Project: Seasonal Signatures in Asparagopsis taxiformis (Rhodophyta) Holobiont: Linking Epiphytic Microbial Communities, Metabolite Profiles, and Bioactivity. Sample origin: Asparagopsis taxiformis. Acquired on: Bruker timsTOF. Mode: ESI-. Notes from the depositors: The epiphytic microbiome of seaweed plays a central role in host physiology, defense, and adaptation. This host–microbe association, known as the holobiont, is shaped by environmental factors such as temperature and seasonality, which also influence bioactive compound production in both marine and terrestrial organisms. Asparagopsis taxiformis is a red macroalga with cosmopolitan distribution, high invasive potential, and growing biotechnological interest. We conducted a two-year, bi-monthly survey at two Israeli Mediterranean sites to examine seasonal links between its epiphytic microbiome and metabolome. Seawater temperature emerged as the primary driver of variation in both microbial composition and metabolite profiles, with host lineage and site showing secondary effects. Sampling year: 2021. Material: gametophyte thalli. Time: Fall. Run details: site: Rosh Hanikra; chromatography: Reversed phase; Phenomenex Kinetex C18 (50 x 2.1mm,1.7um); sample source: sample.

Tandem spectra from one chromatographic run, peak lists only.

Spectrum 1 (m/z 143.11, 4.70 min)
| mz | Rel. Int. |
| :-: | :-: |
| 143.11 | 1000 |

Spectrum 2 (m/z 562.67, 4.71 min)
| mz | Rel. Int. |
| :-: | :-: |
| 362.81 | 69 |
| 265.90 | 57 |
| 264.90 | 892 |
| 263.90 | 352 |
| 262.90 | 646 |
| 261.90 | 368 |
| 216.83 | 108 |
| 202.90 | 60 |
| 192.91 | 934 |
| 191.92 | 222 |
| 190.92 | 1000 |
| 189.92 | 91 |
| 132.99 | 466 |
| 132.00 | 181 |
| 126.90 | 56 |
| 114.99 | 177 |

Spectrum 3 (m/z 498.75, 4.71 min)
| mz | Rel. Int. |
| :-: | :-: |
| 283.91 | 29 |
| 282.91 | 183 |
| 281.91 | 117 |
| 280.91 | 394 |
| 279.91 | 49 |
| 210.92 | 103 |
| 208.92 | 47 |
| 200.99 | 105 |
| 199.99 | 39 |
| 199.12 | 36 |
| 166.92 | 132 |
| 164.92 | 152 |
| 129.00 | 64 |
| 128.00 | 52 |
| 126.91 | 40 |
| 114.98 | 1000 |
| 113.99 | 334 |
| 108.18 | 32 |

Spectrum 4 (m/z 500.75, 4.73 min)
| mz | Rel. Int. |
| :-: | :-: |
| 283.92 | 41 |
| 282.91 | 273 |
| 281.91 | 62 |
| 280.91 | 230 |
| 279.92 | 37 |
| 210.93 | 29 |
| 208.93 | 27 |
| 201.99 | 33 |
| 200.98 | 73 |
| 199.99 | 49 |
| 166.92 | 84 |
| 164.92 | 113 |
| 138.88 | 30 |
| 129.00 | 97 |
| 128.00 | 39 |
| 114.98 | 1000 |
| 113.99 | 179 |

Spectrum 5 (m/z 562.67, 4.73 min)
| mz | Rel. Int. |
| :-: | :-: |
| 482.73 | 77 |
| 429.84 | 58 |
| 393.76 | 64 |
| 356.81 | 61 |
| 320.91 | 55 |
| 264.90 | 1000 |
| 263.90 | 280 |
| 262.90 | 942 |
| 261.90 | 230 |
| 204.90 | 55 |
| 192.91 | 838 |
| 191.93 | 71 |
| 191.92 | 330 |
| 190.92 | 712 |
| 189.92 | 105 |
| 132.99 | 655 |
| 132.00 | 142 |
| 114.98 | 210 |

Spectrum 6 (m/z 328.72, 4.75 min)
| mz | Rel. Int. |
| :-: | :-: |
| 211.13 | 1000 |

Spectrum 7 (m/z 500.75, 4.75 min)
| mz | Rel. Int. |
| :-: | :-: |
| 283.91 | 53 |
| 282.91 | 337 |
| 281.91 | 143 |
| 280.91 | 178 |
| 279.91 | 35 |
| 230.93 | 23 |
| 210.92 | 66 |
| 209.93 | 44 |
| 200.98 | 116 |
| 166.92 | 93 |
| 164.92 | 75 |
| 129.00 | 48 |
| 128.00 | 35 |
| 126.91 | 25 |
| 126.90 | 33 |
| 115.99 | 38 |
| 114.98 | 1000 |
| 113.99 | 219 |

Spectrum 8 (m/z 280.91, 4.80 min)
| mz | Rel. Int. |
| :-: | :-: |
| 262.15 | 1000 |

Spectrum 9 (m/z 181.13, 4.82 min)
| mz | Rel. Int. |
| :-: | :-: |
| 180.84 | 1000 |

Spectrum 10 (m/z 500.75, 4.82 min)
| mz | Rel. Int. |
| :-: | :-: |
| 283.91 | 47 |
| 282.91 | 398 |
| 281.92 | 73 |
| 280.91 | 182 |
| 262.90 | 21 |
| 210.92 | 72 |
| 208.93 | 24 |
| 200.99 | 119 |
| 166.92 | 123 |
| 164.92 | 115 |
| 129.00 | 73 |
| 115.99 | 20 |
| 114.98 | 1000 |
| 113.99 | 172 |
| 110.62 | 18 |

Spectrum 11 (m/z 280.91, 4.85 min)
| mz | Rel. Int. |
| :-: | :-: |
| 116.95 | 1000 |

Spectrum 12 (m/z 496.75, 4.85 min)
| mz | Rel. Int. |
| :-: | :-: |
| 282.91 | 190 |
| 281.91 | 89 |
| 280.91 | 588 |
| 279.92 | 205 |
| 217.03 | 34 |
| 208.93 | 73 |
| 201.99 | 32 |
| 200.99 | 102 |
| 166.92 | 65 |
| 164.92 | 202 |
| 129.00 | 125 |
| 126.91 | 59 |
| 116.93 | 35 |
| 114.98 | 1000 |
| 113.99 | 455 |

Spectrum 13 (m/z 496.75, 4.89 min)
| mz | Rel. Int. |
| :-: | :-: |
| 282.91 | 154 |
| 281.91 | 66 |
| 280.91 | 441 |
| 279.92 | 127 |
| 262.09 | 46 |
| 208.93 | 66 |
| 200.99 | 139 |
| 199.99 | 73 |
| 182.93 | 27 |
| 166.92 | 89 |
| 165.92 | 32 |
| 164.92 | 259 |
| 129.00 | 165 |
| 126.91 | 35 |
| 114.98 | 1000 |
| 113.99 | 280 |

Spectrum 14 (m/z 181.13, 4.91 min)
| mz | Rel. Int. |
| :-: | :-: |
| 180.84 | 1000 |

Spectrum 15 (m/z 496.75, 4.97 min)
| mz | Rel. Int. |
| :-: | :-: |
| 357.14 | 27 |
| 282.91 | 72 |
| 281.92 | 57 |
| 280.91 | 383 |
| 279.92 | 172 |
| 267.77 | 21 |
| 210.93 | 25 |
| 208.92 | 28 |
| 201.99 | 24 |
| 200.99 | 100 |
| 199.99 | 79 |
| 166.92 | 32 |
| 164.92 | 203 |
| 129.00 | 85 |
| 128.00 | 36 |
| 126.91 | 44 |
| 115.99 | 31 |
| 114.98 | 1000 |
| 113.99 | 291 |

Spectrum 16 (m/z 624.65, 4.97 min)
| mz | Rel. Int. |
| :-: | :-: |
| 408.80 | 258 |
| 407.81 | 214 |
| 406.81 | 585 |
| 405.81 | 113 |
| 292.81 | 275 |
| 290.82 | 404 |
| 126.90 | 1000 |
| 114.98 | 179 |
| 113.99 | 85 |

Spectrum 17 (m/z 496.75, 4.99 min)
| mz | Rel. Int. |
| :-: | :-: |
| 282.91 | 130 |
| 281.92 | 72 |
| 280.91 | 520 |
| 279.92 | 113 |
| 254.85 | 22 |
| 214.84 | 23 |
| 209.92 | 21 |
| 208.93 | 89 |
| 200.98 | 170 |
| 199.99 | 21 |
| 199.99 | 21 |
| 182.93 | 23 |
| 171.31 | 29 |
| 166.92 | 83 |
| 164.92 | 195 |
| 129.00 | 105 |
| 128.00 | 34 |
| 126.91 | 50 |
| 114.98 | 1000 |
| 113.99 | 357 |

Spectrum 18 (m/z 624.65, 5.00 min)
| mz | Rel. Int. |
| :-: | :-: |
| 408.80 | 348 |
| 407.81 | 98 |
| 406.81 | 549 |
| 405.81 | 100 |
| 292.82 | 228 |
| 292.80 | 65 |
| 290.82 | 345 |
| 279.90 | 98 |
| 278.89 | 118 |
| 228.83 | 71 |
| 228.81 | 61 |
| 126.91 | 1000 |
| 114.98 | 193 |
| 113.99 | 126 |

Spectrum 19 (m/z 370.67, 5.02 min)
| mz | Rel. Int. |
| :-: | :-: |
| 300.85 | 477 |
| 299.86 | 408 |
| 160.84 | 1000 |
| 158.84 | 483 |
| 126.90 | 879 |

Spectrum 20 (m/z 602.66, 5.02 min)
| mz | Rel. Int. |
| :-: | :-: |
| 532.67 | 110 |
| 386.82 | 298 |
| 385.82 | 188 |
| 384.82 | 1000 |
| 383.83 | 215 |
| 382.82 | 689 |
| 314.83 | 567 |
| 313.84 | 333 |
| 312.84 | 814 |
| 311.84 | 186 |
| 310.84 | 523 |
| 303.90 | 137 |
| 302.89 | 149 |
| 268.82 | 139 |
| 230.81 | 112 |
| 126.91 | 159 |

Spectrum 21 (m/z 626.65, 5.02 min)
| mz | Rel. Int. |
| :-: | :-: |
| 409.81 | 63 |
| 408.81 | 502 |
| 407.81 | 181 |
| 406.81 | 295 |
| 405.81 | 58 |
| 292.81 | 312 |
| 290.82 | 199 |
| 281.90 | 76 |
| 280.89 | 109 |
| 126.90 | 1000 |
| 114.98 | 213 |
| 113.99 | 65 |

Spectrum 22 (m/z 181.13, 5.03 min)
| mz | Rel. Int. |
| :-: | :-: |
| 180.84 | 1000 |

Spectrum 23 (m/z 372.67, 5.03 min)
| mz | Rel. Int. |
| :-: | :-: |
| 372.84 | 421 |
| 303.85 | 86 |
| 302.85 | 600 |
| 301.86 | 178 |
| 300.85 | 552 |
| 299.86 | 188 |
| 296.76 | 43 |
| 294.76 | 71 |
| 292.76 | 96 |
| 278.89 | 56 |
| 180.83 | 43 |
| 162.84 | 195 |
| 160.84 | 1000 |
| 158.84 | 373 |
| 126.90 | 114 |

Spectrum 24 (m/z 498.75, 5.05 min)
| mz | Rel. Int. |
| :-: | :-: |
| 282.91 | 286 |
| 281.91 | 112 |
| 280.91 | 380 |
| 279.91 | 88 |
| 264.90 | 12 |
| 210.92 | 17 |
| 209.93 | 12 |
| 208.93 | 42 |
| 200.99 | 70 |
| 199.99 | 28 |
| 170.85 | 10 |
| 166.92 | 114 |
| 165.92 | 12 |
| 164.92 | 152 |
| 129.00 | 131 |
| 128.00 | 15 |
| 126.91 | 21 |
| 115.99 | 17 |
| 114.98 | 1000 |
| 113.99 | 226 |

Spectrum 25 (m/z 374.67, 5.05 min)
| mz | Rel. Int. |
| :-: | :-: |
| 374.84 | 651 |
| 372.84 | 377 |
| 371.84 | 39 |
| 304.85 | 464 |
| 303.85 | 179 |
| 302.85 | 1000 |
| 301.85 | 297 |
| 300.85 | 569 |
| 299.85 | 39 |
| 299.04 | 50 |
| 296.76 | 70 |
| 162.84 | 398 |
| 160.84 | 627 |
| 158.85 | 74 |
| 114.98 | 64 |

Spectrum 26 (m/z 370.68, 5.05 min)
| mz | Rel. Int. |
| :-: | :-: |
| 300.85 | 397 |
| 299.85 | 595 |
| 238.75 | 349 |
| 162.84 | 310 |
| 160.84 | 960 |
| 158.85 | 1000 |
| 126.91 | 397 |
| 126.90 | 341 |

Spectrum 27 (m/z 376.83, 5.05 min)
| mz | Rel. Int. |
| :-: | :-: |
| 376.83 | 201 |
| 304.85 | 1000 |
| 303.85 | 211 |
| 302.85 | 84 |
| 221.09 | 119 |
| 162.84 | 148 |
| 126.91 | 123 |

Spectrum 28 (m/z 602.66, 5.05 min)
| mz | Rel. Int. |
| :-: | :-: |
| 530.68 | 82 |
| 386.82 | 176 |
| 385.82 | 92 |
| 384.82 | 483 |
| 383.82 | 148 |
| 382.82 | 98 |
| 314.84 | 102 |
| 314.83 | 302 |
| 313.84 | 377 |
| 312.84 | 1000 |
| 310.84 | 176 |
| 304.90 | 92 |
| 268.83 | 98 |
| 260.90 | 74 |
| 216.83 | 86 |
| 126.90 | 108 |
| 114.98 | 100 |

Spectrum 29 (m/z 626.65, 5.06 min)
| mz | Rel. Int. |
| :-: | :-: |
| 409.81 | 49 |
| 408.81 | 452 |
| 407.81 | 267 |
| 406.81 | 399 |
| 405.82 | 49 |
| 292.81 | 283 |
| 290.82 | 213 |
| 280.89 | 89 |
| 279.90 | 70 |
| 278.89 | 76 |
| 277.90 | 54 |
| 266.93 | 53 |
| 242.90 | 53 |
| 236.90 | 66 |
| 228.82 | 56 |
| 126.91 | 1000 |
| 114.98 | 267 |

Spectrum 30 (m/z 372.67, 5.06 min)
| mz | Rel. Int. |
| :-: | :-: |
| 372.84 | 395 |
| 303.85 | 84 |
| 302.85 | 916 |
| 301.86 | 279 |
| 300.85 | 488 |
| 299.86 | 141 |
| 294.76 | 41 |
| 280.90 | 43 |
| 162.84 | 260 |
| 160.84 | 1000 |
| 158.84 | 263 |
| 126.91 | 33 |
| 114.99 | 51 |

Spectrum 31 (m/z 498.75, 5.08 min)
| mz | Rel. Int. |
| :-: | :-: |
| 283.91 | 11 |
| 282.91 | 245 |
| 281.91 | 103 |
| 280.91 | 314 |
| 279.91 | 70 |
| 210.92 | 31 |
| 209.93 | 19 |
| 208.93 | 44 |
| 200.98 | 121 |
| 199.99 | 16 |
| 166.92 | 130 |
| 164.92 | 139 |
| 129.00 | 124 |
| 128.00 | 36 |
| 126.90 | 10 |
| 116.99 | 12 |
| 115.99 | 11 |
| 114.98 | 1000 |
| 113.99 | 291 |

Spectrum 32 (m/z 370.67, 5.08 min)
| mz | Rel. Int. |
| :-: | :-: |
| 300.86 | 379 |
| 299.86 | 427 |
| 160.84 | 1000 |
| 158.85 | 541 |
| 126.91 | 258 |

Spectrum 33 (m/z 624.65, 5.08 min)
| mz | Rel. Int. |
| :-: | :-: |
| 515.49 | 45 |
| 409.81 | 45 |
| 408.80 | 354 |
| 407.81 | 229 |
| 406.81 | 497 |
| 405.81 | 120 |
| 308.84 | 34 |
| 292.81 | 224 |
| 290.82 | 281 |
| 278.90 | 86 |
| 264.90 | 38 |
| 199.98 | 77 |
| 126.90 | 1000 |
| 114.98 | 99 |
| 113.99 | 96 |

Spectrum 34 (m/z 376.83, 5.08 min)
| mz | Rel. Int. |
| :-: | :-: |
| 304.85 | 1000 |
| 303.85 | 796 |
| 302.85 | 159 |
| 299.05 | 326 |
| 162.84 | 408 |

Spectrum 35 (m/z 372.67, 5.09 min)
| mz | Rel. Int. |
| :-: | :-: |
| 372.84 | 310 |
| 372.67 | 33 |
| 303.85 | 96 |
| 302.85 | 572 |
| 301.85 | 137 |
| 300.85 | 301 |
| 299.86 | 107 |
| 294.76 | 34 |
| 292.91 | 43 |
| 292.77 | 33 |
| 283.37 | 38 |
| 162.84 | 396 |
| 160.84 | 1000 |
| 158.85 | 480 |
| 126.90 | 125 |

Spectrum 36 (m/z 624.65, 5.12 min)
| mz | Rel. Int. |
| :-: | :-: |
| 624.65 | 57 |
| 408.81 | 480 |
| 407.81 | 239 |
| 406.81 | 677 |
| 405.81 | 127 |
| 292.81 | 157 |
| 290.82 | 395 |
| 290.80 | 65 |
| 280.89 | 71 |
| 278.90 | 135 |
| 199.97 | 69 |
| 126.91 | 1000 |
| 115.99 | 70 |
| 114.98 | 178 |

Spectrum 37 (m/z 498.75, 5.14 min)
| mz | Rel. Int. |
| :-: | :-: |
| 482.92 | 12 |
| 282.91 | 216 |
| 281.91 | 93 |
| 280.91 | 342 |
| 279.91 | 77 |
| 210.92 | 43 |
| 209.93 | 12 |
| 208.93 | 53 |
| 200.99 | 100 |
| 199.99 | 24 |
| 172.84 | 18 |
| 166.92 | 95 |
| 165.92 | 15 |
| 164.92 | 166 |
| 129.00 | 112 |
| 128.00 | 40 |
| 126.91 | 22 |
| 115.99 | 34 |
| 114.98 | 1000 |
| 113.99 | 274 |

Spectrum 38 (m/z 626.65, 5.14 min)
| mz | Rel. Int. |
| :-: | :-: |
| 500.34 | 39 |
| 409.81 | 37 |
| 408.81 | 721 |
| 407.81 | 235 |
| 406.81 | 303 |
| 405.81 | 37 |
| 382.84 | 37 |
| 334.82 | 34 |
| 292.81 | 357 |
| 292.64 | 37 |
| 290.82 | 144 |
| 281.90 | 36 |
| 280.90 | 45 |
| 280.89 | 42 |
| 278.89 | 54 |
| 242.90 | 54 |
| 208.91 | 43 |
| 199.98 | 37 |
| 196.91 | 42 |
| 174.84 | 33 |
| 126.90 | 1000 |
| 114.98 | 283 |

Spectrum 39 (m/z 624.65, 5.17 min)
| mz | Rel. Int. |
| :-: | :-: |
| 408.80 | 292 |
| 407.81 | 141 |
| 407.76 | 39 |
| 406.81 | 482 |
| 405.81 | 84 |
| 334.82 | 32 |
| 332.82 | 38 |
| 292.81 | 224 |
| 290.82 | 328 |
| 290.80 | 43 |
| 280.89 | 62 |
| 279.91 | 31 |
| 279.90 | 29 |
| 278.89 | 60 |
| 277.90 | 53 |
| 236.91 | 28 |
| 126.90 | 1000 |
| 114.98 | 178 |
| 113.99 | 48 |

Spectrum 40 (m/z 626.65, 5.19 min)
| mz | Rel. Int. |
| :-: | :-: |
| 626.64 | 44 |
| 517.07 | 26 |
| 420.86 | 29 |
| 410.81 | 23 |
| 409.81 | 24 |
| 408.81 | 536 |
| 407.81 | 189 |
| 406.81 | 271 |
| 405.82 | 50 |
| 362.80 | 20 |
| 292.82 | 275 |
| 290.82 | 193 |
| 281.90 | 20 |
| 280.89 | 35 |
| 279.90 | 35 |
| 236.90 | 26 |
| 200.98 | 36 |
| 199.98 | 73 |
| 196.91 | 21 |
| 126.91 | 1000 |
| 114.98 | 216 |
| 113.99 | 60 |

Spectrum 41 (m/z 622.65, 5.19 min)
| mz | Rel. Int. |
| :-: | :-: |
| 408.81 | 190 |
| 407.81 | 87 |
| 406.81 | 666 |
| 405.81 | 191 |
| 292.81 | 133 |
| 290.82 | 402 |
| 287.65 | 39 |
| 281.90 | 48 |
| 280.90 | 41 |
| 279.90 | 36 |
| 278.89 | 66 |
| 242.90 | 55 |
| 241.90 | 44 |
| 236.90 | 34 |
| 234.90 | 79 |
| 228.83 | 67 |
| 200.99 | 43 |
| 199.98 | 57 |
| 126.90 | 1000 |
| 114.98 | 161 |
| 113.99 | 60 |

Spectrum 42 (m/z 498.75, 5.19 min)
| mz | Rel. Int. |
| :-: | :-: |
| 283.91 | 11 |
| 282.91 | 206 |
| 281.91 | 70 |
| 280.91 | 296 |
| 279.92 | 50 |
| 210.92 | 42 |
| 208.93 | 33 |
| 200.99 | 115 |
| 199.99 | 31 |
| 199.98 | 28 |
| 166.92 | 83 |
| 164.92 | 133 |
| 129.00 | 94 |
| 128.00 | 25 |
| 126.91 | 13 |
| 115.99 | 20 |
| 114.98 | 1000 |
| 113.99 | 223 |

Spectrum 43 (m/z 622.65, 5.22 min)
| mz | Rel. Int. |
| :-: | :-: |
| 408.80 | 227 |
| 407.81 | 97 |
| 406.81 | 642 |
| 405.81 | 178 |
| 326.89 | 35 |
| 292.81 | 103 |
| 290.82 | 304 |
| 279.90 | 30 |
| 278.90 | 30 |
| 278.89 | 89 |
| 277.90 | 35 |
| 263.90 | 31 |
| 241.90 | 44 |
| 228.83 | 41 |
| 206.91 | 41 |
| 199.97 | 42 |
| 198.97 | 31 |
| 156.00 | 29 |
| 126.91 | 1000 |
| 114.98 | 194 |

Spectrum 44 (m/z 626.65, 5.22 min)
| mz | Rel. Int. |
| :-: | :-: |
| 626.63 | 25 |
| 409.81 | 73 |
| 408.81 | 729 |
| 407.81 | 202 |
| 406.81 | 417 |
| 405.81 | 70 |
| 390.79 | 31 |
| 336.82 | 27 |
| 299.86 | 35 |
| 293.82 | 42 |
| 292.81 | 441 |
| 290.82 | 154 |
| 280.89 | 78 |
| 278.90 | 62 |
| 236.90 | 27 |
| 206.91 | 29 |
| 200.99 | 31 |
| 199.98 | 63 |
| 198.98 | 30 |
| 184.82 | 30 |
| 126.91 | 1000 |
| 114.99 | 115 |

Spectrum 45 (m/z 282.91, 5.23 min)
| mz | Rel. Int. |
| :-: | :-: |
| 221.19 | 896 |
| 180.84 | 1000 |

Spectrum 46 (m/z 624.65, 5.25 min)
| mz | Rel. Int. |
| :-: | :-: |
| 624.64 | 25 |
| 408.81 | 392 |
| 407.81 | 164 |
| 406.81 | 503 |
| 405.81 | 91 |
| 292.81 | 255 |
| 291.82 | 26 |
| 290.82 | 231 |
| 290.77 | 20 |
| 281.90 | 18 |
| 280.89 | 74 |
| 279.90 | 35 |
| 278.90 | 72 |
| 262.90 | 20 |
| 242.90 | 26 |
| 234.91 | 17 |
| 208.91 | 17 |
| 200.99 | 25 |
| 199.98 | 25 |
| 126.90 | 1000 |
| 114.98 | 168 |
| 113.99 | 44 |

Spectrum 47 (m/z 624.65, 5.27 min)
| mz | Rel. Int. |
| :-: | :-: |
| 624.65 | 21 |
| 409.80 | 21 |
| 409.49 | 14 |
| 408.81 | 475 |
| 407.81 | 78 |
| 406.81 | 639 |
| 405.81 | 122 |
| 334.83 | 24 |
| 292.81 | 232 |
| 291.82 | 17 |
| 290.82 | 259 |
| 280.89 | 46 |
| 279.90 | 44 |
| 278.90 | 50 |
| 242.90 | 55 |
| 206.91 | 17 |
| 199.98 | 46 |
| 198.98 | 16 |
| 161.92 | 14 |
| 126.91 | 1000 |
| 114.98 | 195 |
| 113.99 | 57 |

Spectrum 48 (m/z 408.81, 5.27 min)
| mz | Rel. Int. |
| :-: | :-: |
| 409.14 | 1000 |
| 126.90 | 826 |

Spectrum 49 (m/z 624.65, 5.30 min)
| mz | Rel. Int. |
| :-: | :-: |
| 408.81 | 351 |
| 407.81 | 167 |
| 406.81 | 549 |
| 405.81 | 100 |
| 334.82 | 30 |
| 292.81 | 291 |
| 290.82 | 292 |
| 280.89 | 70 |
| 279.90 | 28 |
| 278.90 | 84 |
| 242.89 | 24 |
| 236.90 | 26 |
| 234.91 | 18 |
| 208.91 | 26 |
| 206.91 | 19 |
| 200.98 | 17 |
| 199.98 | 55 |
| 194.91 | 22 |
| 156.99 | 20 |
| 126.91 | 1000 |
| 114.98 | 194 |
| 113.99 | 63 |

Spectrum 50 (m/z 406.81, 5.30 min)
| mz | Rel. Int. |
| :-: | :-: |
| 126.90 | 1000 |

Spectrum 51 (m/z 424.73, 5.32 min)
| mz | Rel. Int. |
| :-: | :-: |
| 424.73 | 295 |
| 354.74 | 117 |
| 352.75 | 1000 |
| 351.75 | 265 |
| 350.75 | 245 |
| 344.81 | 110 |
| 271.82 | 147 |
| 126.91 | 160 |

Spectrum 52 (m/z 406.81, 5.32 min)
| mz | Rel. Int. |
| :-: | :-: |
| 126.90 | 1000 |

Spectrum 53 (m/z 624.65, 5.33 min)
| mz | Rel. Int. |
| :-: | :-: |
| 624.65 | 26 |
| 408.81 | 399 |
| 407.81 | 95 |
| 406.81 | 531 |
| 405.81 | 162 |
| 336.82 | 23 |
| 293.82 | 19 |
| 292.82 | 242 |
| 290.82 | 251 |
| 280.89 | 44 |
| 279.89 | 22 |
| 278.90 | 29 |
| 242.90 | 36 |
| 234.90 | 26 |
| 208.91 | 24 |
| 200.98 | 19 |
| 199.98 | 65 |
| 198.98 | 23 |
| 197.98 | 17 |
| 126.91 | 1000 |
| 114.98 | 272 |
| 113.99 | 74 |

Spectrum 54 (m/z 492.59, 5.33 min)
| mz | Rel. Int. |
| :-: | :-: |
| 126.90 | 1000 |

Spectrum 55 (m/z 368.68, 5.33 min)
| mz | Rel. Int. |
| :-: | :-: |
| 160.84 | 516 |
| 158.85 | 1000 |
| 126.90 | 351 |

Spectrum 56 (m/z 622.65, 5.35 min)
| mz | Rel. Int. |
| :-: | :-: |
| 525.06 | 22 |
| 408.81 | 195 |
| 407.81 | 97 |
| 406.81 | 686 |
| 406.78 | 21 |
| 405.81 | 195 |
| 357.79 | 20 |
| 298.94 | 23 |
| 292.81 | 144 |
| 290.82 | 432 |
| 290.79 | 26 |
| 279.90 | 37 |
| 278.90 | 86 |
| 242.90 | 29 |
| 223.79 | 21 |
| 206.90 | 26 |
| 200.99 | 26 |
| 199.97 | 37 |
| 198.98 | 22 |
| 126.91 | 1000 |
| 114.98 | 140 |
| 113.99 | 41 |

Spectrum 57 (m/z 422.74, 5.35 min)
| mz | Rel. Int. |
| :-: | :-: |
| 422.74 | 79 |
| 352.75 | 497 |
| 351.75 | 217 |
| 350.75 | 1000 |
| 349.76 | 140 |
| 348.75 | 57 |
| 343.82 | 92 |
| 342.81 | 82 |
| 270.83 | 96 |
| 267.83 | 51 |
| 193.23 | 53 |
| 126.90 | 192 |

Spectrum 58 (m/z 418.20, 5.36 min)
| mz | Rel. Int. |
| :-: | :-: |
| 418.20 | 1000 |
| 347.76 | 521 |
| 190.10 | 630 |
| 189.02 | 726 |
| 126.90 | 891 |

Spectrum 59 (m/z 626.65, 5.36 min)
| mz | Rel. Int. |
| :-: | :-: |
| 624.65 | 20 |
| 409.81 | 45 |
| 408.81 | 635 |
| 407.81 | 161 |
| 406.81 | 370 |
| 405.81 | 30 |
| 334.82 | 22 |
| 292.81 | 253 |
| 291.82 | 34 |
| 290.82 | 204 |
| 281.90 | 28 |
| 280.90 | 63 |
| 279.90 | 22 |
| 242.90 | 41 |
| 236.90 | 33 |
| 234.91 | 23 |
| 208.91 | 23 |
| 199.98 | 50 |
| 194.91 | 24 |
| 126.90 | 1000 |
| 114.98 | 314 |
| 113.99 | 60 |

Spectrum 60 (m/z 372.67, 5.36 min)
| mz | Rel. Int. |
| :-: | :-: |
| 240.75 | 76 |
| 162.84 | 505 |
| 160.84 | 1000 |
| 158.84 | 483 |
